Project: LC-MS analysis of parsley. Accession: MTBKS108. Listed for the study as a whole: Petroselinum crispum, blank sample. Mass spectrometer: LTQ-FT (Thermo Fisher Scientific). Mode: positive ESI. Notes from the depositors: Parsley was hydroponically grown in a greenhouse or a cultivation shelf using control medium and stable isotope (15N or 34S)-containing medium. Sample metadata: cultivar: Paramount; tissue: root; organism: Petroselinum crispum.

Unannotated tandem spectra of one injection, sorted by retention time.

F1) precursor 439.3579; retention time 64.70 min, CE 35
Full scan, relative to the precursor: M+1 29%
191.1836, 100;
192.1995, 68;
201.1933, 12;
203.1936, 32;
204.1548, 45;
217.2332, 23;
218.1977, 30;
221.0878, 8;
247.1631, 9;
250.1309, 16;
273.1192, 8;
380.2162, 12;
393.8331, 26;
422.3531, 50

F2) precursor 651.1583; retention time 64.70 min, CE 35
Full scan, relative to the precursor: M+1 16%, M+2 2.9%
271.1424, 100;
433.1730, 5;
475.0577, 3;
519.1949, 63;
565.1684, 6

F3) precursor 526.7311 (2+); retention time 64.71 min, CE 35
330.2881, 10;
351.1584, 10;
355.5358, 16;
363.0709, 11;
365.1453, 26;
397.4215, 10;
465.5397, 18;
483.2286, 15;
499.4094, 17;
508.4432, 14;
509.3052, 100;
518.4323, 14;
573.4929, 9;
708.1870, 18

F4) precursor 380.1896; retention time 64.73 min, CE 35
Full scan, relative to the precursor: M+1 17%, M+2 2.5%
121.8816, 12;
148.1410, 12;
157.9431, 19;
204.0517, 18;
218.0375, 31;
241.1391, 67;
264.2673, 7;
273.1582, 10;
275.1850, 59;
276.2556, 16;
308.1913, 8;
310.0588, 7;
334.3903, 69;
362.2967, 100

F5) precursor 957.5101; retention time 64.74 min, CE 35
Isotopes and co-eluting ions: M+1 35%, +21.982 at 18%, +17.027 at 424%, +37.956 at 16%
894.8525, 72;
939.0095, 48;
945.6046, 100

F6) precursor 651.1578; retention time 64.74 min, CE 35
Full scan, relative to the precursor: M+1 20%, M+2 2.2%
271.1296, 100;
403.2213, 5;
433.2604, 5;
475.1880, 3;
519.2411, 66;
565.2762, 5;
633.4030, 3

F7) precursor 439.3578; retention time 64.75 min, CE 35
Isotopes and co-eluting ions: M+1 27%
174.8653, 10;
191.1398, 87;
192.2101, 94;
203.1592, 24;
204.1997, 47;
217.2504, 15;
218.1878, 15;
375.1900, 11;
380.1338, 14;
394.3728, 99;
422.2926, 100;
423.2170, 10;
430.8970, 12;
433.8412, 10

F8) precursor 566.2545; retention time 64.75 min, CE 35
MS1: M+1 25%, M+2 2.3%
261.2408, 4;
293.2785, 11;
336.2477, 3;
402.3364, 3;
405.3215, 3;
420.3109, 9;
421.3602, 26;
437.2029, 12;
438.2780, 38;
439.2828, 100;
492.4257, 8;
493.2989, 17;
549.3408, 28;
550.3226, 24

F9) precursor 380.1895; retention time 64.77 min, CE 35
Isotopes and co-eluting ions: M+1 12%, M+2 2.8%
121.9498, 11;
157.9929, 18;
204.2192, 14;
218.0798, 15;
241.2237, 46;
264.2113, 12;
273.2740, 17;
275.1896, 28;
282.2076, 9;
306.2402, 9;
310.1764, 9;
334.3031, 100;
361.6516, 51;
362.3637, 89

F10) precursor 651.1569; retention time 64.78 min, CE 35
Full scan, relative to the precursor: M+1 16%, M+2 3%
271.1693, 100;
433.2118, 6;
475.1340, 3;
519.1089, 69;
565.2813, 6;
632.3300, 2;
633.3066, 4

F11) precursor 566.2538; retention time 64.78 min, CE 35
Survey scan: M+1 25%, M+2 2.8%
259.1897, 3;
292.2383, 3;
293.1966, 11;
336.3011, 3;
402.2506, 4;
419.3215, 4;
421.2983, 58;
437.1906, 11;
438.3750, 52;
439.3760, 100;
492.3255, 11;
493.3374, 23;
549.3001, 41;
550.3192, 30

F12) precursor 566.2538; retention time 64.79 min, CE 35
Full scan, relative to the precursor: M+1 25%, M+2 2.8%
259.1637, 7;
334.1838, 4;
388.3257, 5;
401.2407, 8;
404.2914, 7;
419.2914, 30;
420.3766, 9;
437.2077, 100;
438.2002, 23;
473.2742, 5;
491.3079, 20;
492.4719, 8;
548.3148, 59;
549.2907, 16

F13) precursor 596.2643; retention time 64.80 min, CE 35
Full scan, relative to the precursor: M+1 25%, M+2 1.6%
363.3429, 11;
364.3459, 13;
435.3071, 5;
436.2030, 4;
467.4802, 5;
520.8845, 6;
522.3331, 8;
552.3448, 11;
553.4638, 20;
564.6971, 35;
565.3077, 100;
578.6633, 9;
579.3716, 13;
588.0124, 4

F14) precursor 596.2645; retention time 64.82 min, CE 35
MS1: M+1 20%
363.2723, 9;
435.3407, 2;
467.2976, 3;
521.5018, 3;
552.4028, 6;
564.3174, 100;
577.5467, 3;
578.4614, 3

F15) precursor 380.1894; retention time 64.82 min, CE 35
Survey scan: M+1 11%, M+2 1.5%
157.9583, 13;
204.1031, 10;
217.9745, 21;
241.1702, 34;
264.2272, 12;
275.0467, 28;
276.3165, 24;
293.0719, 13;
316.1270, 11;
334.2452, 95;
352.1621, 13;
354.8223, 10;
361.3351, 33;
362.2977, 100

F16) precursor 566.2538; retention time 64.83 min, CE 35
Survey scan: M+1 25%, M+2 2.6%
260.2173, 2;
274.2003, 3;
293.1879, 5;
336.2158, 4;
419.3513, 3;
420.4795, 17;
421.3071, 100;
437.1653, 7;
438.2554, 23;
439.3000, 56;
492.3322, 5;
493.3548, 13;
549.2609, 16;
550.2489, 17

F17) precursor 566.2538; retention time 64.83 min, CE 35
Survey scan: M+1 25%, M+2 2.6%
259.2596, 12;
334.2433, 5;
388.2966, 6;
401.3152, 10;
404.2966, 6;
419.2709, 41;
420.3572, 12;
437.2245, 100;
438.3074, 24;
491.3055, 19;
492.3061, 7;
548.2920, 52;
549.2630, 21;
557.4899, 7

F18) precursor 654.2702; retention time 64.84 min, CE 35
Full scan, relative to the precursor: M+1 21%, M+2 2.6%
422.1979, 3;
490.3582, 6;
507.3380, 15;
508.3193, 8;
525.3055, 100;
579.3173, 20;
636.2693, 40

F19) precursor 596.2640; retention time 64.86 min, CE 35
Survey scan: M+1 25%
363.2986, 5;
435.2692, 6;
449.3207, 2;
453.2612, 2;
467.1639, 3;
521.3552, 2;
552.4553, 6;
564.2183, 100;
577.4644, 3;
578.4175, 3

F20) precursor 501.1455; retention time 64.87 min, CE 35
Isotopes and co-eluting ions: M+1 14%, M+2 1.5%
338.8705, 29;
409.0122, 16;
414.8352, 10;
420.3329, 11;
427.2376, 8;
428.1297, 9;
436.7123, 12;
443.2875, 11;
457.4655, 10;
469.4793, 10;
474.9579, 11;
483.3096, 100;
491.4007, 19;
492.4763, 33

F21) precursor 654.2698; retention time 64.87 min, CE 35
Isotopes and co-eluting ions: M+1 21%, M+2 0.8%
490.3223, 5;
507.3691, 16;
508.2364, 4;
525.2249, 100;
579.2999, 18;
635.7504, 4;
636.4139, 35

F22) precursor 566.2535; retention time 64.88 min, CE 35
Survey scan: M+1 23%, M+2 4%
179.0215, 7;
259.1804, 22;
334.2482, 8;
388.3712, 8;
401.3290, 10;
404.2689, 9;
419.2925, 49;
420.3224, 13;
437.2100, 100;
438.2885, 23;
491.3266, 22;
492.3685, 7;
548.3116, 76;
549.3832, 22

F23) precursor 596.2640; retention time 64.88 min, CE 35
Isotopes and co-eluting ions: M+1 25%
363.4102, 4;
389.0659, 3;
435.4700, 5;
436.4742, 3;
468.3500, 5;
522.2076, 4;
552.4247, 5;
553.3651, 8;
564.6827, 41;
565.3618, 100;
578.2581, 6;
579.2374, 11;
580.2877, 3;
582.7180, 3

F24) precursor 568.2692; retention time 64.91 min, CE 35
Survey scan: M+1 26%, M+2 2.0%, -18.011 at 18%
274.1656, 3;
421.3008, 100;
422.2883, 20;
439.1600, 18;
440.2966, 3;
493.3084, 8;
494.3592, 2;
550.2999, 4

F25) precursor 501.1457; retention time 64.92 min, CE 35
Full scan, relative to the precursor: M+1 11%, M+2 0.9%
167.9630, 19;
317.9324, 25;
320.1509, 17;
326.8335, 18;
338.9069, 38;
385.3582, 19;
415.2251, 21;
423.3422, 20;
441.2170, 19;
457.4567, 23;
478.9553, 31;
482.2518, 56;
483.1909, 100;
492.4560, 49

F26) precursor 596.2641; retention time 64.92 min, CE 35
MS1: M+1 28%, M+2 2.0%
364.0988, 4;
435.2791, 4;
436.2922, 5;
465.0543, 3;
466.9993, 3;
468.1882, 3;
552.4829, 6;
564.4480, 23;
565.3947, 100;
569.3369, 3;
578.3168, 6;
579.4062, 9

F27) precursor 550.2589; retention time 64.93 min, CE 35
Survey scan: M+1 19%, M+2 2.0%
372.3481, 4;
403.3515, 5;
421.3008, 8;
429.2217, 4;
475.1962, 7;
532.2371, 100

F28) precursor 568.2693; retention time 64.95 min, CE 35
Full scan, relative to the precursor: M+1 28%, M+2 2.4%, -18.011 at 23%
274.1916, 2;
336.1647, 2;
421.2979, 100;
422.3461, 18;
439.1502, 16;
493.2980, 8;
550.2654, 3

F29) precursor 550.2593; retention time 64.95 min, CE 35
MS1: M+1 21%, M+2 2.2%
372.2968, 3;
403.2994, 5;
421.3440, 7;
429.2714, 4;
475.2708, 7;
532.2332, 100

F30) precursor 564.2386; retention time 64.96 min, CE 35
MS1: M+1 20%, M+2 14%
177.1156, 2;
234.1919, 16;
235.1215, 2;
257.2039, 16;
289.1979, 4;
417.3210, 23;
435.2100, 100;
489.2055, 15;
545.7035, 8;
546.4379, 12

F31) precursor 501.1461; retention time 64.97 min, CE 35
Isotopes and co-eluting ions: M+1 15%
290.3121, 18;
321.0485, 25;
379.0364, 17;
395.1446, 18;
413.0182, 20;
414.4108, 21;
427.3159, 16;
440.3626, 20;
455.0155, 34;
459.6872, 20;
463.3605, 17;
482.7641, 100;
483.5171, 42;
492.5581, 33

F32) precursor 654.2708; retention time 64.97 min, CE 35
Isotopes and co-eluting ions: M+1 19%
490.3753, 7;
507.3905, 20;
508.3242, 6;
525.3160, 100;
579.4001, 15;
622.3690, 3;
636.2209, 36

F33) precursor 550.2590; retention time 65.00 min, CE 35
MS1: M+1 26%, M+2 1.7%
403.3822, 6;
421.4056, 8;
429.2894, 4;
475.2208, 7;
532.3017, 100

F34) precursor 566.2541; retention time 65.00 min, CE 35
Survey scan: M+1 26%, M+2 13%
259.2715, 16;
271.1640, 48;
388.4400, 15;
401.1936, 19;
404.3210, 13;
419.2353, 66;
433.0879, 29;
435.3854, 21;
436.3648, 57;
437.3320, 72;
473.3643, 14;
491.3778, 29;
547.3579, 20;
548.2802, 100

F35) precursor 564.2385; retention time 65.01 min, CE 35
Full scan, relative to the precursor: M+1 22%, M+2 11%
234.0667, 10;
257.2402, 13;
289.2185, 7;
332.2294, 2;
417.2892, 15;
435.1926, 100;
489.3452, 16;
545.4858, 4;
546.4364, 12

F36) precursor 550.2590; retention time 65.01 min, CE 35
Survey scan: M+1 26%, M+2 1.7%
403.3146, 4;
421.2837, 8;
429.2418, 3;
475.1921, 7;
476.3062, 2;
532.2828, 100;
533.2603, 31

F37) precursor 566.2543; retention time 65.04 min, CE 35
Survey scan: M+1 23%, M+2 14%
259.2446, 13;
271.0730, 43;
388.1628, 13;
401.2073, 17;
404.3444, 14;
419.2927, 50;
433.2153, 22;
435.2089, 13;
436.1841, 53;
437.2783, 76;
473.3133, 13;
491.4234, 27;
547.3993, 15;
548.3199, 100

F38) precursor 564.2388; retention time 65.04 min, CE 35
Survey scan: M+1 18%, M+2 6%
234.1659, 5;
257.2336, 16;
289.2575, 5;
417.3437, 18;
435.2151, 100;
489.2106, 14;
545.3913, 5;
546.3072, 13

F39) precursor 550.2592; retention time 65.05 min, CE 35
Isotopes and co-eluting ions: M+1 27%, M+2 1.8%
403.2689, 5;
421.3117, 8;
429.3400, 3;
475.1977, 7;
532.3184, 100;
533.2579, 31

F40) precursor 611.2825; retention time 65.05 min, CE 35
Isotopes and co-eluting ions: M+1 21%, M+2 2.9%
393.1614, 9;
399.2762, 13;
417.1772, 6;
423.2982, 2;
425.1041, 5;
464.3474, 3;
543.2075, 3;
548.4504, 4;
557.3412, 8;
558.3132, 3;
561.3054, 6;
575.3732, 41;
579.4647, 5;
593.3608, 100

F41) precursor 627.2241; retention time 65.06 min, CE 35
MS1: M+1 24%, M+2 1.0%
443.3286, 31;
460.5266, 7;
461.2017, 26;
482.4202, 4;
497.1303, 8;
540.8593, 5;
566.7628, 9;
567.4929, 7;
581.6932, 8;
590.3214, 14;
591.2949, 8;
604.7752, 4;
608.3134, 100;
609.3297, 92

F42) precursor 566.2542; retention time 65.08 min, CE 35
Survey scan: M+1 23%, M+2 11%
271.0887, 100;
272.1163, 23;
401.2675, 13;
404.3245, 11;
419.3337, 33;
433.1133, 48;
434.1385, 14;
435.2886, 13;
436.2415, 36;
437.2517, 52;
473.3693, 13;
491.3464, 21;
547.2695, 12;
548.2673, 93

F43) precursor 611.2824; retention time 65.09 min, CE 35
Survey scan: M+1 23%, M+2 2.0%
393.2172, 9;
399.1628, 10;
417.2862, 4;
425.2747, 2;
443.2172, 3;
464.2908, 5;
543.3608, 2;
548.4756, 3;
557.3939, 6;
561.3854, 4;
575.3109, 38;
576.3414, 2;
579.3620, 5;
593.2614, 100

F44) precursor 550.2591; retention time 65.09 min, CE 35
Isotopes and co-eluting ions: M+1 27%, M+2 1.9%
372.3969, 2;
403.2712, 5;
421.2921, 8;
429.2935, 3;
475.2180, 7;
532.3195, 100;
533.2709, 31

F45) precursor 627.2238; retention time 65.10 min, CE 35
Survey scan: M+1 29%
443.3452, 32;
460.9332, 28;
479.1770, 27;
480.3226, 11;
488.9349, 15;
497.5021, 12;
552.6406, 7;
564.4401, 7;
572.1901, 6;
590.3939, 15;
591.2798, 6;
594.2734, 14;
608.3185, 100;
609.4412, 88

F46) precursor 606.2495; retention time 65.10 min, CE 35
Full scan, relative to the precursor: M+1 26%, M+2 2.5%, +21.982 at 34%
503.2295, 6;
531.1880, 100;
588.1990, 11

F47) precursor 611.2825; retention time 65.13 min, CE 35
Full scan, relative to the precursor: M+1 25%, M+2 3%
393.1993, 8;
399.2632, 12;
417.2900, 4;
425.1490, 4;
443.1812, 3;
464.3219, 3;
543.2971, 4;
548.3812, 4;
557.2916, 7;
561.3707, 4;
575.2910, 35;
579.3139, 5;
593.2532, 100;
594.2269, 3

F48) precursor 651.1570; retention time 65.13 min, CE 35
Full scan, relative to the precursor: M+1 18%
271.0775, 100;
433.1208, 3;
475.2085, 3;
519.2133, 60;
565.2367, 5;
633.3779, 2

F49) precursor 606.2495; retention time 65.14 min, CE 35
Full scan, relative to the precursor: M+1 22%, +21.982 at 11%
503.2723, 7;
531.1220, 100;
588.2962, 10

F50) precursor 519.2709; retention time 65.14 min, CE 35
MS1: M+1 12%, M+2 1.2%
193.1241, 21;
205.0715, 43;
206.0564, 5;
233.2084, 23;
271.1492, 35;
272.2760, 6;
284.2632, 31;
325.2637, 6;
326.3879, 13;
343.2559, 100;
413.4099, 5;
433.1577, 8;
501.4344, 15;
502.3347, 6

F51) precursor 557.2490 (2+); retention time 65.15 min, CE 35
419.7891, 5;
441.3533, 13;
484.3708, 3;
492.8935, 100;
519.9479, 37;
538.3860, 3;
539.4202, 3;
548.6560, 12;
549.4440, 3;
763.3649, 4;
808.5854, 3;
838.4807, 11;
839.5139, 3;
984.6298, 5

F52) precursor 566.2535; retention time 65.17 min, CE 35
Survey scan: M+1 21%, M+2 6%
179.0425, 2;
274.1206, 3;
336.1891, 2;
421.2529, 100;
438.4090, 10;
439.2385, 13;
492.2681, 3;
493.3906, 8;
549.2993, 12;
550.2957, 7;
558.5364, 2

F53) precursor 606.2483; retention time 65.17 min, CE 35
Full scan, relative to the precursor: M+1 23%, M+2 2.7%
503.3044, 7;
531.1322, 100;
588.1797, 12

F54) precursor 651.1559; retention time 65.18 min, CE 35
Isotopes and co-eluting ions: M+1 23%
271.1016, 100;
403.1436, 3;
433.1272, 5;
475.1001, 3;
519.1902, 68;
565.2229, 5;
633.2535, 2

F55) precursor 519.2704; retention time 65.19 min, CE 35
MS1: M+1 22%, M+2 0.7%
193.0314, 15;
205.1326, 43;
206.0695, 5;
219.1180, 6;
233.1584, 30;
271.1197, 16;
272.3279, 10;
284.2629, 34;
325.3551, 9;
326.3967, 16;
343.2431, 100;
433.1248, 5;
501.3047, 7;
502.4354, 4

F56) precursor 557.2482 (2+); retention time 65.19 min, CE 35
419.8584, 7;
441.4630, 9;
484.1982, 2;
492.9102, 100;
519.8036, 28;
520.4470, 7;
539.3143, 3;
548.6743, 9;
763.4521, 5;
808.5552, 4;
838.5707, 13;
839.5089, 3;
984.5322, 6

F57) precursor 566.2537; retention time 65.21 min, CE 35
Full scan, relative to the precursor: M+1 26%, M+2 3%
169.9902, 2;
260.2875, 2;
274.1686, 3;
275.1482, 4;
389.3151, 4;
421.2993, 100;
422.2889, 2;
437.1595, 3;
438.3091, 19;
439.3370, 17;
492.1951, 7;
493.3641, 9;
549.2990, 31;
550.3229, 15

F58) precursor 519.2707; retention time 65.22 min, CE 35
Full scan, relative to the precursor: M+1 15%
193.1011, 19;
205.0906, 43;
219.1524, 5;
233.1562, 25;
245.2120, 4;
271.0693, 23;
272.2924, 9;
284.2531, 30;
325.3479, 7;
326.3435, 17;
343.2662, 100;
433.1125, 6;
501.3639, 8;
502.3904, 5

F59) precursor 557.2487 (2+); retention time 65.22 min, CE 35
419.8559, 5;
441.3767, 11;
483.6570, 3;
484.3625, 2;
492.9045, 100;
519.9477, 31;
539.3067, 2;
548.6555, 10;
549.3731, 3;
763.4329, 3;
808.6166, 2;
838.4636, 11;
839.5447, 2;
984.6015, 5

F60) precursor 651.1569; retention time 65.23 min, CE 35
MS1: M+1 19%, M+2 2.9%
271.1539, 100;
403.3166, 3;
433.1947, 7;
475.3145, 4;
519.1469, 71;
565.0992, 5;
632.5980, 2

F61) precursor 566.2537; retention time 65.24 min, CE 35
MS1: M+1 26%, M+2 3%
183.9743, 12;
259.2491, 18;
291.2432, 20;
367.3553, 23;
388.3030, 23;
419.2379, 31;
420.2582, 54;
437.2135, 100;
438.3243, 23;
463.3096, 10;
491.2745, 40;
492.3618, 10;
548.3063, 91;
549.3146, 49

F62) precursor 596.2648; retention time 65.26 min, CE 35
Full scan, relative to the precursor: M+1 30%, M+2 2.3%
339.3207, 8;
365.2843, 4;
374.2867, 3;
389.2548, 5;
424.3832, 6;
435.2786, 18;
453.2183, 6;
461.1883, 3;
489.1948, 17;
518.2437, 5;
546.3934, 12;
564.2372, 100;
577.2820, 3;
578.4332, 6

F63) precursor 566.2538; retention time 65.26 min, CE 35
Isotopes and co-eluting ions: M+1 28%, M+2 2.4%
184.0881, 12;
259.1851, 24;
291.1541, 22;
367.2858, 27;
388.1741, 33;
419.4304, 39;
420.2715, 65;
421.3397, 12;
437.2253, 100;
438.3537, 21;
463.3394, 13;
491.2536, 44;
548.3188, 97;
549.3223, 47

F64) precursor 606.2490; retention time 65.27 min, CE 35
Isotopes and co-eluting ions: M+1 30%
271.1086, 36;
475.2324, 21;
503.2703, 4;
504.3397, 7;
531.1351, 68;
532.1403, 100;
588.2487, 10;
589.2096, 13

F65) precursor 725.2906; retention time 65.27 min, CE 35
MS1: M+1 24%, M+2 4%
277.2985, 7;
303.1720, 4;
320.1714, 13;
431.2770, 2;
449.2988, 20;
578.3319, 3;
596.3298, 100;
707.4804, 5

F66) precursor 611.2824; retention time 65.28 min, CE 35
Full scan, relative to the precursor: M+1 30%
393.1422, 9;
399.2679, 12;
400.2938, 5;
425.2466, 6;
453.2863, 8;
557.2714, 7;
558.3262, 7;
562.3106, 5;
575.3262, 31;
576.3163, 40;
579.6920, 6;
580.4322, 7;
593.2706, 91;
594.3031, 100

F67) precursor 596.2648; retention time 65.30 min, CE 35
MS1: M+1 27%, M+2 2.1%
339.2755, 8;
365.2128, 4;
374.2983, 3;
389.3058, 3;
417.4195, 3;
424.4210, 3;
435.2481, 14;
453.2821, 5;
461.2239, 5;
489.1948, 21;
518.4158, 5;
546.3981, 12;
564.2690, 100;
578.3541, 6

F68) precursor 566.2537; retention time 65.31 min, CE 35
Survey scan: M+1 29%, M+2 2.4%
184.0601, 13;
259.2086, 21;
291.1639, 27;
367.2537, 32;
388.2154, 32;
419.3222, 32;
420.2709, 74;
421.3615, 14;
437.2773, 81;
438.3231, 19;
463.2194, 16;
491.2741, 44;
548.3334, 100;
549.3337, 51

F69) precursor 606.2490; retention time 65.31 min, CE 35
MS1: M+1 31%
271.1543, 39;
475.2205, 27;
503.2488, 6;
504.2180, 7;
531.1025, 87;
532.1646, 100;
588.3583, 13;
589.2564, 13

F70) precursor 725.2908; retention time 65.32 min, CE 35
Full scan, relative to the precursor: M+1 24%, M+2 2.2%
277.2776, 9;
303.1857, 4;
320.2349, 13;
449.2684, 21;
578.3289, 3;
596.4210, 100;
706.5919, 5;
707.4070, 5

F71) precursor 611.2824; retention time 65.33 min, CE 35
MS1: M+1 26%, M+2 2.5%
393.2797, 8;
399.1934, 9;
400.2762, 5;
453.2066, 12;
465.2683, 5;
558.3474, 10;
561.2211, 5;
562.3807, 6;
575.3317, 31;
576.3126, 39;
579.5641, 9;
580.3865, 7;
593.2332, 100;
594.2928, 95

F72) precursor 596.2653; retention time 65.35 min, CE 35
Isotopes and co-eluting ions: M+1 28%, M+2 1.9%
289.2344, 4;
339.3400, 8;
365.1861, 4;
417.3877, 3;
424.4217, 3;
435.2421, 17;
453.2139, 3;
461.3259, 4;
489.1865, 19;
518.3389, 6;
521.3182, 4;
546.4205, 9;
564.2443, 100;
578.3275, 6

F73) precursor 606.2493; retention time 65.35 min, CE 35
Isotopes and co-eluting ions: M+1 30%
271.0868, 26;
475.0999, 23;
503.4583, 4;
504.3082, 6;
531.1086, 48;
532.2200, 100;
588.4377, 7;
589.3852, 11

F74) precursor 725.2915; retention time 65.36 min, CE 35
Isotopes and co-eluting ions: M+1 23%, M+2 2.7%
277.1716, 7;
303.0740, 3;
320.1441, 13;
431.3556, 3;
449.3007, 16;
578.3100, 3;
579.3521, 3;
596.2971, 100;
706.5104, 2;
707.4069, 5

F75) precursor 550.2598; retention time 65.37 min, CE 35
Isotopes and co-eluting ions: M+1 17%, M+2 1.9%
188.9972, 5;
243.2535, 7;
274.1522, 4;
277.1951, 51;
372.3762, 35;
403.3105, 49;
421.3468, 65;
429.2980, 5;
475.2675, 24;
531.4625, 11;
532.2864, 100;
533.3477, 5;
540.6583, 5;
541.4168, 4

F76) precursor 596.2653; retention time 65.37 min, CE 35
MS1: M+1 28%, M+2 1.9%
339.3029, 10;
340.3199, 7;
425.3796, 6;
435.2406, 15;
436.3294, 15;
462.1891, 5;
489.2509, 17;
490.2340, 20;
546.3600, 8;
547.3685, 13;
564.3364, 70;
565.3273, 100;
578.4227, 6;
579.3865, 14

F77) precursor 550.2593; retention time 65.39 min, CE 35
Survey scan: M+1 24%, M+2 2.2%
189.0792, 5;
261.2480, 3;
274.1343, 3;
277.2480, 42;
372.2852, 21;
403.2792, 49;
406.2738, 4;
421.3472, 49;
429.1846, 4;
475.2393, 17;
485.6613, 4;
506.3130, 3;
532.2176, 100;
541.1582, 5

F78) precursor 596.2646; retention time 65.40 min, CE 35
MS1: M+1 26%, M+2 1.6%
339.2856, 11;
435.2159, 18;
436.3309, 16;
489.2513, 20;
490.2828, 18;
518.3251, 6;
521.2490, 5;
522.2678, 5;
546.4659, 9;
547.4420, 8;
564.3207, 100;
565.3060, 83;
578.4269, 7;
579.3926, 20

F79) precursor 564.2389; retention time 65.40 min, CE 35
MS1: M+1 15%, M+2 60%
257.2473, 8;
332.0892, 10;
386.2869, 10;
417.2327, 100;
434.6976, 11;
435.3541, 37;
461.4316, 6;
489.2480, 100;
520.2926, 5;
527.2480, 6;
545.2945, 19;
546.3817, 38;
547.4446, 5;
555.3038, 7

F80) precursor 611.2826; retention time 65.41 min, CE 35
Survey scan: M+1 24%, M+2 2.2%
393.1926, 9;
399.2470, 10;
436.2372, 10;
453.2626, 41;
454.3123, 24;
558.2977, 9;
562.4990, 17;
563.4578, 8;
575.3729, 32;
576.3972, 34;
579.3371, 18;
580.2890, 21;
593.4466, 100;
594.3378, 97

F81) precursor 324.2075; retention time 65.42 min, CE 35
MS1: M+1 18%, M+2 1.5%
212.1080, 3;
268.1515, 100;
306.3190, 2

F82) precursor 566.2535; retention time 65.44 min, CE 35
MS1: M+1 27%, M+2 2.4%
184.0398, 15;
259.1530, 23;
271.0887, 17;
291.1836, 29;
367.2624, 30;
388.3884, 25;
419.3724, 38;
420.2747, 63;
433.1486, 10;
437.2066, 67;
463.2799, 22;
491.2463, 41;
548.2589, 100;
549.2631, 15

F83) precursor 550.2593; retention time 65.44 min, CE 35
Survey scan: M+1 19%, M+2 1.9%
189.0585, 8;
243.2437, 7;
261.2903, 7;
277.2823, 28;
372.3451, 31;
403.2141, 81;
404.0401, 8;
421.2551, 69;
475.2925, 15;
484.8839, 5;
504.4538, 5;
532.2057, 100;
540.5389, 16;
541.4240, 5

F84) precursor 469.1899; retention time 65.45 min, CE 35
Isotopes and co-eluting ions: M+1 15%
261.2104, 100;
293.1682, 4;
450.3790, 15;
451.3742, 12

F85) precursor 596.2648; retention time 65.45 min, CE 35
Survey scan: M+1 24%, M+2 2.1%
339.2770, 10;
340.3127, 6;
435.3456, 16;
436.3335, 17;
461.3348, 4;
489.3042, 12;
490.3171, 16;
546.3621, 7;
547.4173, 8;
561.3897, 6;
564.2912, 59;
565.3795, 100;
578.7307, 6;
579.3869, 25

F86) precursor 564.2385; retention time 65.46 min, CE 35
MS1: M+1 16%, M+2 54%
257.2355, 3;
386.3019, 10;
417.2351, 48;
435.1102, 22;
489.2016, 100;
491.2537, 4;
503.3296, 3;
520.4097, 11;
532.4053, 4;
545.2474, 17;
546.3798, 23;
547.4133, 3;
554.6941, 4;
555.6729, 4

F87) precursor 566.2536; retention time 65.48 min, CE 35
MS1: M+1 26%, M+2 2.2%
184.0775, 14;
259.3040, 20;
271.1137, 24;
291.2252, 24;
367.3386, 28;
388.2943, 26;
419.2582, 40;
420.2454, 60;
433.0848, 12;
437.3967, 52;
463.2975, 16;
490.3973, 19;
491.3012, 34;
548.2327, 100

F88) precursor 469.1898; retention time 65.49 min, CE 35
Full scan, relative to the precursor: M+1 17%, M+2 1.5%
233.2172, 5;
261.2328, 100;
293.1433, 8;
383.3076, 3;
450.3438, 11;
451.3217, 8

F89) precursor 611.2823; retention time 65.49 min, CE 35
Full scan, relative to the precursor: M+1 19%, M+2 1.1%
399.3547, 9;
410.2350, 6;
436.2253, 14;
453.3200, 55;
482.3271, 4;
544.5337, 5;
557.3407, 7;
561.5602, 10;
562.4333, 11;
575.3580, 20;
578.6604, 6;
579.3558, 48;
593.2798, 100;
594.2974, 15

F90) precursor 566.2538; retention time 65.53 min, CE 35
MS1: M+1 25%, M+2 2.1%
259.1607, 19;
271.1419, 30;
291.1335, 20;
367.2639, 23;
388.3033, 24;
401.2925, 11;
419.3146, 34;
420.2518, 47;
433.1145, 13;
437.3234, 42;
463.3083, 13;
490.2572, 22;
491.2677, 37;
548.2563, 100

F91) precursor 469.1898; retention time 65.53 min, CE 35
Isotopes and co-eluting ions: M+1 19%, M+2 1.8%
233.2869, 3;
261.1598, 100;
293.2242, 8;
450.4073, 7;
451.3141, 4
